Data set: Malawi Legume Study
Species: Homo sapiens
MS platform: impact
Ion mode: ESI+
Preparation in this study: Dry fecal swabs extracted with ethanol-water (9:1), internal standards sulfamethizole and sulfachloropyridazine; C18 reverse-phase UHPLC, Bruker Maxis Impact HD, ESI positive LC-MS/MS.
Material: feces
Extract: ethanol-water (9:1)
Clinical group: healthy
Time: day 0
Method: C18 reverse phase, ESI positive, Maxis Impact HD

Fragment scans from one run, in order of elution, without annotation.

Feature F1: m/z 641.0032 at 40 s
85.026, 133 / 168.997, 144 / 259.008, 105 / 276.996, 166 / 295.187, 116
317.202, 99 / 327.141, 133 / 413.979, 133 / 414.924, 105 / 416.949, 155
468.030, 232 / 493.064, 177 / 501.990, 105 / 508.853, 160 / 520.000, 127
522.807, 160 / 541.992, 210 / 562.016, 133 / 596.924, 127 / 602.036, 680
623.019, 215 / 641.004, 1000

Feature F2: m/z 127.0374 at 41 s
81.036, 70 / 84.959, 319 / 102.972, 114 / 103.953, 48 / 109.032, 134
120.972, 57 / 127.038, 1000

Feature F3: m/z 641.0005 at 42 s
233.156, 409 / 281.038, 333 / 284.012, 379 / 286.993, 364 / 290.924, 318
329.036, 364 / 384.965, 409 / 407.022, 530 / 413.131, 455 / 435.982, 500
525.123, 379 / 541.008, 379 / 542.009, 409 / 582.013, 591 / 583.651, 394
583.986, 394 / 602.024, 1000 / 603.054, 394 / 609.140, 439 / 615.968, 333
622.054, 394 / 637.315, 424

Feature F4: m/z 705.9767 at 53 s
86.097, 108 / 176.027, 62 / 308.888, 69 / 373.981, 55 / 466.021, 50
473.521, 50 / 492.531, 62 / 497.013, 62 / 520.016, 86 / 532.719, 79
577.956, 65 / 582.004, 67 / 596.537, 55 / 617.520, 55 / 623.028, 60
643.903, 67 / 644.010, 1000 / 645.023, 187 / 656.889, 79 / 686.982, 60
703.980, 84 / 705.985, 311

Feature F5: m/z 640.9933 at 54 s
125.989, 208 / 144.081, 264 / 145.049, 226 / 197.975, 311 / 251.105, 208
259.958, 208 / 275.032, 245 / 293.052, 321 / 331.954, 208 / 349.022, 226
358.080, 208 / 407.966, 273 / 450.100, 217 / 453.996, 292 / 457.991, 208
482.909, 273 / 535.899, 330 / 553.075, 217 / 577.157, 217 / 599.456, 226
602.023, 1000 / 616.869, 208

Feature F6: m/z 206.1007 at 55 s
82.067, 31 / 90.080, 42 / 115.054, 22 / 118.065, 118 / 132.081, 25
142.063, 85 / 143.071, 52 / 144.080, 87 / 145.061, 23 / 145.084, 27
146.060, 264 / 154.010, 37 / 158.083, 24 / 158.998, 28 / 159.091, 58
160.096, 40 / 184.107, 31 / 188.022, 32 / 188.071, 1000 / 189.071, 153
195.052, 28 / 204.051, 27

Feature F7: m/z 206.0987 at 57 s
118.064, 83 / 132.083, 59 / 144.080, 98 / 146.060, 332 / 154.108, 21
159.092, 42 / 170.060, 46 / 186.956, 21 / 188.071, 1000 / 189.076, 88

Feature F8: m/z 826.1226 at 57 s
147.063, 116 / 188.072, 289 / 203.052, 300 / 204.085, 66 / 205.098, 295
241.080, 85 / 268.958, 69 / 309.956, 69 / 335.005, 69 / 354.918, 105
375.043, 80 / 389.135, 74 / 391.941, 85 / 419.476, 127 / 454.676, 72
540.014, 138 / 542.966, 102 / 622.025, 1000 / 623.037, 127 / 643.997, 240
792.093, 66 / 812.208, 69

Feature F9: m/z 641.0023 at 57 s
175.998, 120 / 190.965, 95 / 229.117, 112 / 254.922, 116 / 287.954, 95
291.945, 116 / 303.166, 95 / 367.085, 125 / 393.973, 108 / 486.011, 104
497.942, 112 / 517.862, 191 / 521.087, 133 / 523.155, 108 / 562.094, 116
567.066, 104 / 581.082, 100 / 582.020, 191 / 596.730, 120 / 602.026, 149
603.028, 195 / 641.005, 1000

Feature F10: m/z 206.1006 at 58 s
85.099, 21 / 115.053, 27 / 118.063, 121 / 132.045, 24 / 132.081, 56
132.094, 51 / 133.086, 23 / 144.079, 59 / 146.062, 358 / 147.058, 26
159.092, 102 / 170.059, 126 / 171.063, 50 / 179.989, 21 / 181.970, 26
187.007, 22 / 188.070, 1000 / 189.075, 201 / 197.937, 21

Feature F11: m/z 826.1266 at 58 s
148.067, 77 / 188.071, 330 / 203.053, 95 / 205.050, 72 / 205.095, 294
354.929, 87 / 414.063, 74 / 414.977, 92 / 418.912, 72 / 449.501, 82
455.981, 74 / 462.506, 92 / 463.490, 90 / 489.020, 74 / 603.046, 84
607.708, 82 / 622.031, 1000 / 623.025, 207 / 644.020, 79 / 668.939, 87
679.935, 84 / 705.985, 74

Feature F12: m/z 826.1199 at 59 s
188.068, 75 / 204.121, 128 / 205.097, 336 / 207.075, 90 / 246.918, 106
266.863, 93 / 300.921, 87 / 330.919, 72 / 410.044, 75 / 415.973, 112
539.969, 78 / 540.010, 174 / 542.430, 78 / 565.052, 78 / 590.506, 78
621.971, 199 / 622.026, 1000 / 623.033, 112 / 701.907, 75 / 744.576, 87
747.016, 84 / 808.601, 75

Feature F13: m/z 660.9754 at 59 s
187.044, 538 / 208.908, 404 / 233.016, 442 / 302.926, 596 / 328.991, 615
337.013, 634 / 337.115, 654 / 351.172, 500 / 397.953, 442 / 419.114, 423
435.913, 615 / 451.294, 481 / 452.329, 442 / 492.995, 481 / 498.009, 673
513.890, 615 / 556.192, 519 / 622.028, 923 / 631.180, 538 / 639.970, 442
650.020, 442 / 660.978, 1000

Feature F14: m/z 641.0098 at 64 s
133.026, 195 / 183.000, 292 / 192.919, 212 / 212.977, 186 / 255.037, 186
261.104, 204 / 264.880, 230 / 290.947, 212 / 335.222, 212 / 354.218, 195
376.033, 301 / 376.077, 248 / 432.960, 257 / 520.199, 283 / 562.003, 345
574.996, 239 / 578.095, 195 / 582.013, 743 / 583.019, 345 / 598.885, 204
602.023, 1000 / 603.018, 443

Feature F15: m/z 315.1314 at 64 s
105.033, 114 / 124.991, 61 / 130.100, 88 / 141.054, 91 / 149.061, 1000
150.061, 225 / 197.133, 135 / 199.141, 73 / 245.899, 79 / 263.083, 64
272.940, 88 / 285.296, 56 / 313.089, 76 / 313.150, 105

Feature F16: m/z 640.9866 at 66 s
126.056, 160 / 165.006, 198 / 197.073, 191 / 268.988, 183 / 269.997, 214
274.931, 214 / 283.112, 176 / 308.942, 206 / 339.190, 160 / 363.999, 191
369.257, 176 / 406.892, 206 / 449.111, 198 / 516.925, 259 / 529.519, 214
539.050, 221 / 554.198, 168 / 562.009, 191 / 578.768, 176 / 602.021, 1000
603.030, 275 / 622.022, 275

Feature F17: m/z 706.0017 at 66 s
83.058, 80 / 125.029, 64 / 186.950, 75 / 212.014, 64 / 225.965, 61
332.111, 86 / 420.854, 61 / 442.028, 64 / 443.859, 86 / 460.977, 72
462.818, 86 / 501.543, 80 / 527.960, 91 / 577.954, 78 / 594.911, 61
602.017, 255 / 604.771, 80 / 607.115, 89 / 644.002, 1000 / 644.058, 72
645.020, 247 / 678.043, 116

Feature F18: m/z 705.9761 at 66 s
187.048, 73 / 284.949, 92 / 319.047, 62 / 321.208, 70 / 377.118, 106
391.978, 70 / 446.259, 79 / 452.519, 73 / 481.785, 65 / 491.960, 65
521.148, 84 / 558.016, 76 / 602.019, 222 / 603.017, 73 / 631.849, 98
635.587, 65 / 643.946, 130 / 644.012, 1000 / 645.007, 214 / 648.824, 70
693.998, 68 / 705.984, 366

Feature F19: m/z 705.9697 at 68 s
203.043, 112 / 210.921, 58 / 258.115, 67 / 334.080, 60 / 341.231, 54
357.077, 63 / 365.144, 50 / 367.918, 48 / 390.834, 56 / 391.983, 52
430.852, 48 / 436.951, 63 / 450.861, 63 / 487.946, 50 / 535.113, 63
542.007, 54 / 582.984, 60 / 602.023, 203 / 644.012, 1000 / 645.014, 134
646.011, 52 / 705.977, 341

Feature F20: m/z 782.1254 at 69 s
140.991, 78 / 144.082, 1000 / 145.072, 101 / 156.985, 90 / 161.106, 952
201.004, 78 / 287.951, 64 / 331.903, 70 / 401.299, 64 / 447.119, 76
472.192, 59 / 511.178, 59 / 526.372, 64 / 529.048, 92 / 546.099, 76
622.038, 513 / 645.010, 106 / 686.003, 90 / 707.963, 73 / 732.132, 73
741.974, 59 / 780.158, 59

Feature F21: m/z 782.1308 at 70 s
115.054, 47 / 117.060, 57 / 144.081, 752 / 145.086, 100 / 150.076, 47
157.046, 47 / 157.081, 47 / 159.064, 51 / 161.107, 1000 / 162.112, 61
245.934, 51 / 370.903, 62 / 381.825, 53 / 382.017, 72 / 455.988, 53
505.901, 76 / 540.015, 62 / 553.483, 61 / 620.942, 57 / 622.029, 332
641.527, 51 / 644.004, 89

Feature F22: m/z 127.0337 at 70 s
83.058, 227 / 84.958, 1000 / 85.964, 363 / 102.971, 239 / 109.028, 352

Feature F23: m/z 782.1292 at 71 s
144.080, 861 / 145.084, 154 / 161.107, 1000 / 162.110, 56 / 183.951, 36
192.995, 34 / 328.025, 40 / 332.105, 34 / 355.208, 39 / 359.070, 37
434.479, 48 / 471.033, 36 / 506.719, 37 / 539.995, 40 / 580.256, 52
593.699, 58 / 606.871, 40 / 615.962, 41 / 622.032, 353 / 623.040, 40
639.972, 41 / 694.554, 39

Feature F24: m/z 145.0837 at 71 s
84.961, 1000 / 85.041, 368 / 99.044, 500 / 115.055, 706 / 117.070, 633
118.087, 338 / 120.022, 368 / 121.969, 500 / 122.021, 692 / 127.037, 265
142.068, 294 / 143.067, 588 / 145.081, 971

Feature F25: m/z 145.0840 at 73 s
83.086, 207 / 84.945, 112 / 84.962, 609 / 99.005, 101 / 103.044, 106
104.010, 162 / 113.015, 151 / 115.052, 290 / 117.069, 810 / 119.016, 173
122.021, 195 / 127.039, 235 / 128.027, 117 / 143.071, 195 / 145.083, 1000

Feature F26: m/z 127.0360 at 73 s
84.959, 277 / 103.972, 53 / 120.980, 91 / 127.038, 1000

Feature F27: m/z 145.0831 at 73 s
84.959, 383 / 91.053, 142 / 99.047, 115 / 102.971, 126 / 104.047, 180
115.052, 159 / 116.997, 98 / 121.967, 180 / 122.020, 645 / 125.976, 104
127.037, 126 / 131.032, 98 / 140.029, 148 / 142.079, 126 / 143.073, 306
145.084, 1000

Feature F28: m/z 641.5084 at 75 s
126.055, 274 / 247.930, 472 / 251.931, 255 / 254.020, 217 / 268.926, 189
271.929, 283 / 289.946, 302 / 318.939, 236 / 338.941, 236 / 367.284, 198
370.070, 321 / 373.320, 189 / 414.725, 311 / 441.950, 207 / 521.998, 207
541.992, 226 / 559.313, 226 / 561.065, 226 / 598.933, 198 / 602.020, 1000
603.023, 528 / 623.019, 198

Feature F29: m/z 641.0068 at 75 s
171.069, 121 / 174.008, 97 / 245.997, 101 / 270.986, 130 / 289.919, 106
338.009, 97 / 354.934, 140 / 356.990, 130 / 397.959, 111 / 433.914, 164
444.184, 145 / 499.053, 106 / 519.990, 106 / 549.926, 92 / 562.015, 126
567.924, 184 / 601.945, 97 / 602.016, 652 / 615.199, 126 / 621.979, 97
622.178, 97 / 641.000, 1000

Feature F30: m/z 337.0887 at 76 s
118.082, 590 / 141.992, 436 / 142.084, 667 / 167.115, 590 / 169.073, 564
180.142, 436 / 198.974, 538 / 203.056, 564 / 206.060, 795 / 209.059, 974
220.141, 538 / 229.087, 590 / 254.032, 487 / 265.086, 615 / 275.923, 513
282.144, 667 / 283.900, 462 / 309.016, 1000 / 314.209, 462 / 318.241, 538
318.871, 513 / 331.212, 692

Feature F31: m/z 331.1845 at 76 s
95.084, 50 / 105.031, 228 / 113.058, 55 / 130.087, 50 / 132.928, 41
134.105, 50 / 135.116, 43 / 136.929, 59 / 149.060, 1000 / 165.060, 36
184.974, 41 / 188.128, 260 / 189.129, 39 / 225.031, 48 / 229.154, 84
290.980, 48 / 308.937, 73 / 313.119, 91 / 329.191, 57 / 329.245, 46

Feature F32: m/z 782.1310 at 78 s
144.080, 1000 / 145.086, 114 / 161.107, 791 / 162.108, 71 / 195.042, 27
397.329, 22 / 452.944, 20 / 470.036, 26 / 539.997, 56 / 622.029, 200
623.027, 25 / 680.238, 20

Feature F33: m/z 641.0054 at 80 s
202.998, 136 / 203.098, 121 / 268.995, 157 / 324.002, 172 / 329.691, 131
352.974, 247 / 371.963, 131 / 392.033, 146 / 405.920, 146 / 460.842, 177
468.117, 136 / 478.985, 207 / 484.665, 146 / 494.670, 141 / 517.974, 136
533.434, 157 / 561.998, 162 / 582.008, 177 / 602.020, 439 / 617.955, 212
637.979, 141 / 641.000, 1000

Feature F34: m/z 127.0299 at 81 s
84.959, 1000 / 102.968, 369 / 108.951, 170 / 109.018, 156 / 110.059, 142

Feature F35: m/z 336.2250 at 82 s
130.049, 106 / 150.062, 77 / 174.111, 51 / 206.097, 55 / 206.116, 64
212.855, 74 / 225.910, 96 / 249.111, 74 / 265.977, 80 / 291.272, 84
299.238, 58 / 311.055, 64 / 315.138, 74 / 334.216, 74 / 334.300, 71
336.229, 1000

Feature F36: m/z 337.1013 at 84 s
81.069, 13 / 100.077, 11 / 185.047, 11 / 194.032, 10 / 206.118, 20
220.027, 9 / 236.944, 11 / 265.093, 11 / 269.925, 10 / 275.958, 9
276.085, 11 / 279.972, 10 / 281.150, 14 / 292.900, 17 / 303.138, 12
305.238, 10 / 309.891, 15 / 313.204, 13 / 331.217, 14 / 333.033, 14
335.170, 9 / 337.105, 1000

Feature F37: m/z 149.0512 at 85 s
77.039, 350 / 84.960, 220 / 105.035, 1000 / 106.039, 170 / 106.084, 210
122.021, 290 / 130.007, 220 / 132.002, 380 / 136.015, 260

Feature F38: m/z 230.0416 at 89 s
82.942, 76 / 83.079, 65 / 86.094, 73 / 123.946, 43 / 147.047, 62
149.060, 54 / 159.024, 73 / 191.027, 89 / 201.043, 43 / 202.002, 65
205.061, 54 / 230.042, 1000

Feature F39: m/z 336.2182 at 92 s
123.119, 274 / 140.069, 342 / 149.058, 288 / 161.097, 479 / 171.149, 260
185.039, 383 / 192.953, 288 / 198.027, 260 / 206.115, 1000 / 229.143, 246
247.012, 383 / 267.896, 301 / 267.960, 246 / 281.063, 411 / 283.037, 438
289.886, 329 / 296.151, 329 / 308.053, 260 / 312.926, 260 / 318.202, 301
331.203, 260 / 331.232, 301

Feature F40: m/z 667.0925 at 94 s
125.991, 68 / 185.950, 74 / 288.952, 74 / 290.030, 71 / 290.966, 139
306.941, 88 / 348.048, 68 / 366.986, 88 / 372.028, 105 / 406.959, 68
413.979, 133 / 424.012, 71 / 439.934, 71 / 461.938, 71 / 494.098, 85
539.993, 108 / 540.026, 74 / 541.919, 71 / 571.695, 68 / 591.013, 71
614.333, 88 / 622.029, 1000

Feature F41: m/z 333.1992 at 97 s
89.058, 131 / 140.074, 61 / 148.097, 58 / 149.021, 101 / 149.060, 1000
152.113, 94 / 165.052, 52 / 166.004, 55 / 170.086, 79 / 174.111, 55
177.006, 128 / 187.108, 73 / 206.117, 125 / 219.141, 61 / 227.131, 94
238.984, 67 / 282.040, 94 / 289.136, 61 / 313.122, 88 / 313.271, 58
315.187, 85 / 331.227, 119

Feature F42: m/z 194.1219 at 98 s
87.045, 558 / 131.027, 838 / 135.043, 1000 / 136.932, 396 / 149.012, 558
151.113, 931 / 157.062, 465 / 168.034, 931 / 170.975, 442 / 173.114, 907
192.017, 489

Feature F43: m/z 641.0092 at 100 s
169.047, 189 / 207.961, 161 / 229.924, 161 / 268.062, 196 / 269.937, 168
286.839, 168 / 289.923, 175 / 296.199, 168 / 323.058, 224 / 327.997, 203
380.811, 175 / 410.026, 182 / 413.975, 175 / 455.987, 252 / 503.996, 175
538.000, 168 / 551.139, 189 / 574.155, 175 / 601.987, 245 / 602.028, 602
639.325, 196 / 641.003, 1000

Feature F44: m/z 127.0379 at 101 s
84.960, 267 / 99.042, 59 / 102.971, 77 / 109.031, 68 / 127.039, 1000

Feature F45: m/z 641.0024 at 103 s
167.129, 133 / 246.920, 166 / 280.992, 108 / 301.862, 125 / 332.966, 87
338.113, 91 / 343.160, 120 / 401.060, 116 / 465.974, 95 / 500.987, 95
523.050, 112 / 541.088, 141 / 559.881, 104 / 560.531, 137 / 562.012, 129
588.906, 87 / 593.144, 100 / 599.370, 108 / 602.016, 515 / 617.980, 91
622.027, 154 / 641.003, 1000

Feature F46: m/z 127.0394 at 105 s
84.959, 631 / 99.053, 36 / 120.982, 45 / 127.039, 1000

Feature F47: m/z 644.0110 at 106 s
245.941, 17 / 270.924, 20 / 282.047, 14 / 290.922, 13 / 334.189, 13
335.046, 16 / 401.341, 19 / 501.991, 14 / 538.713, 15 / 563.055, 17
564.156, 16 / 573.614, 14 / 582.015, 20 / 593.076, 14 / 598.060, 15
602.022, 43 / 603.023, 14 / 641.006, 144 / 641.494, 19 / 641.529, 21
642.016, 16 / 644.012, 1000

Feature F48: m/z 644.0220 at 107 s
85.020, 114 / 191.039, 114 / 207.070, 96 / 272.908, 96 / 276.001, 100
297.990, 93 / 328.877, 111 / 338.097, 96 / 340.000, 96 / 393.073, 136
421.329, 118 / 478.003, 121 / 515.105, 96 / 537.000, 104 / 538.969, 107
560.427, 121 / 598.894, 93 / 600.962, 161 / 602.016, 243 / 641.007, 1000
641.512, 379 / 642.010, 204

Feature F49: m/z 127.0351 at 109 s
84.046, 53 / 84.959, 386 / 99.065, 55 / 102.970, 121 / 103.974, 39
120.974, 49 / 127.039, 1000

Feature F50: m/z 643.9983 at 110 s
156.987, 152 / 214.941, 134 / 223.096, 126 / 247.934, 134 / 326.869, 126
327.250, 134 / 353.958, 126 / 415.462, 117 / 460.009, 117 / 465.286, 147
465.558, 117 / 474.529, 139 / 553.184, 121 / 561.991, 117 / 585.201, 130
602.031, 342 / 603.004, 164 / 622.026, 190 / 640.915, 117 / 641.003, 1000
641.508, 286 / 642.434, 134

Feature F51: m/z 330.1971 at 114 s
86.097, 231 / 95.084, 79 / 116.066, 225 / 149.059, 1000 / 156.074, 256
158.931, 82 / 167.111, 92 / 183.149, 142 / 184.148, 89 / 185.046, 117
189.126, 89 / 195.117, 114 / 223.132, 85 / 225.024, 98 / 231.963, 85
237.129, 104 / 257.891, 111 / 263.081, 127 / 274.146, 120 / 290.087, 79
294.736, 117 / 326.199, 92

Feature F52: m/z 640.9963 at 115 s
140.999, 84 / 227.957, 84 / 244.929, 96 / 245.105, 88 / 278.976, 119
293.004, 119 / 317.979, 138 / 325.176, 119 / 328.996, 92 / 330.701, 107
332.943, 96 / 339.121, 111 / 340.909, 111 / 420.963, 88 / 494.934, 96
511.799, 88 / 597.960, 138 / 602.016, 468 / 617.973, 103 / 622.023, 176
628.839, 115 / 641.005, 1000

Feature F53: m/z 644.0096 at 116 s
168.066, 20 / 217.949, 17 / 354.941, 17 / 359.255, 20 / 367.889, 16
485.505, 19 / 485.958, 19 / 509.097, 20 / 520.027, 17 / 536.916, 18
561.997, 24 / 562.898, 17 / 601.955, 23 / 602.021, 77 / 621.536, 20
622.042, 23 / 640.951, 26 / 641.005, 169 / 641.505, 31 / 642.019, 20
642.480, 18 / 644.010, 1000

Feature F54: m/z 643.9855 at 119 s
82.947, 87 / 126.048, 87 / 201.004, 87 / 247.987, 91 / 250.977, 141
288.920, 98 / 304.743, 87 / 408.809, 105 / 455.995, 87 / 460.974, 87
518.003, 87 / 539.997, 130 / 576.626, 91 / 595.402, 91 / 597.949, 109
602.024, 460 / 603.005, 112 / 603.980, 167 / 630.417, 83 / 640.997, 1000
641.501, 428 / 642.058, 83

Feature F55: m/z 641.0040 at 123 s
147.047, 77 / 202.976, 94 / 210.957, 77 / 254.978, 87 / 263.052, 81
297.894, 81 / 325.156, 84 / 330.200, 116 / 409.248, 87 / 428.173, 100
432.984, 97 / 436.068, 84 / 459.023, 77 / 480.272, 84 / 512.035, 77
537.966, 84 / 538.003, 103 / 571.865, 84 / 601.985, 148 / 602.028, 436
622.019, 210 / 641.003, 1000

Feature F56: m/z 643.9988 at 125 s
271.885, 82 / 288.990, 82 / 290.007, 82 / 302.229, 82 / 327.150, 91
341.010, 85 / 361.947, 98 / 476.990, 85 / 494.789, 79 / 499.174, 82
520.014, 88 / 541.994, 98 / 560.949, 129 / 568.182, 101 / 589.441, 75
602.026, 371 / 603.033, 173 / 622.039, 179 / 641.003, 1000 / 641.221, 98
641.501, 192 / 642.035, 113

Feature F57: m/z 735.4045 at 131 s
113.106, 76 / 169.096, 156 / 171.117, 102 / 187.106, 117 / 205.090, 86
213.104, 117 / 255.145, 92 / 274.067, 89 / 274.139, 83 / 329.404, 156
371.193, 552 / 372.194, 89 / 417.477, 89 / 430.280, 127 / 446.855, 108
511.381, 140 / 517.056, 89 / 595.097, 79 / 622.034, 83 / 661.566, 83
700.879, 83 / 735.401, 1000

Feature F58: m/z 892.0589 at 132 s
146.969, 36 / 156.012, 147 / 264.898, 39 / 271.032, 319 / 272.023, 91
273.026, 67 / 290.924, 32 / 331.961, 52 / 373.971, 30 / 393.968, 66
415.975, 32 / 436.466, 29 / 455.988, 31 / 469.156, 27 / 476.007, 28
524.790, 43 / 539.991, 31 / 567.537, 27 / 622.031, 1000 / 622.130, 28
623.034, 208 / 624.011, 31

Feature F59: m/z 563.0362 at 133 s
110.069, 121 / 138.058, 104 / 158.008, 83 / 163.044, 118 / 215.138, 100
253.007, 93 / 271.028, 163 / 291.946, 163 / 293.014, 1000 / 293.184, 128
293.901, 100 / 294.013, 225 / 295.009, 138 / 340.102, 97 / 342.817, 114
349.986, 104 / 382.024, 128 / 422.018, 114 / 443.230, 156 / 505.967, 90
527.643, 86 / 533.231, 114

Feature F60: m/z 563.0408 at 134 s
147.075, 46 / 165.092, 48 / 204.092, 60 / 229.032, 46 / 240.061, 56
257.040, 60 / 282.993, 54 / 285.159, 48 / 293.015, 1000 / 294.019, 143
295.001, 62 / 301.138, 85 / 311.022, 106 / 314.973, 58 / 339.008, 48
340.963, 64 / 412.025, 50 / 428.705, 71 / 462.719, 56 / 470.679, 60
499.719, 46 / 499.992, 48

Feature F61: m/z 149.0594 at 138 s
93.019, 127 / 103.049, 75 / 122.022, 205 / 149.059, 1000

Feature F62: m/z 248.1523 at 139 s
119.047, 82 / 147.043, 252 / 152.088, 79 / 155.118, 269 / 156.118, 92
174.105, 95 / 176.993, 72 / 181.005, 79 / 182.077, 154 / 196.996, 79
214.051, 85 / 215.020, 89 / 223.021, 66 / 223.115, 75 / 225.091, 1000
225.214, 92 / 229.113, 72 / 229.201, 246 / 230.200, 82 / 233.117, 138
243.984, 66 / 248.154, 413

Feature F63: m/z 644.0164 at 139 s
172.945, 48 / 192.030, 35 / 204.086, 70 / 212.913, 53 / 240.038, 50
275.017, 36 / 277.867, 36 / 371.194, 39 / 446.682, 46 / 449.063, 45
456.996, 42 / 539.999, 43 / 546.608, 49 / 582.012, 70 / 586.228, 42
602.018, 116 / 603.013, 45 / 639.987, 38 / 641.007, 152 / 641.491, 76
641.531, 99 / 644.012, 1000
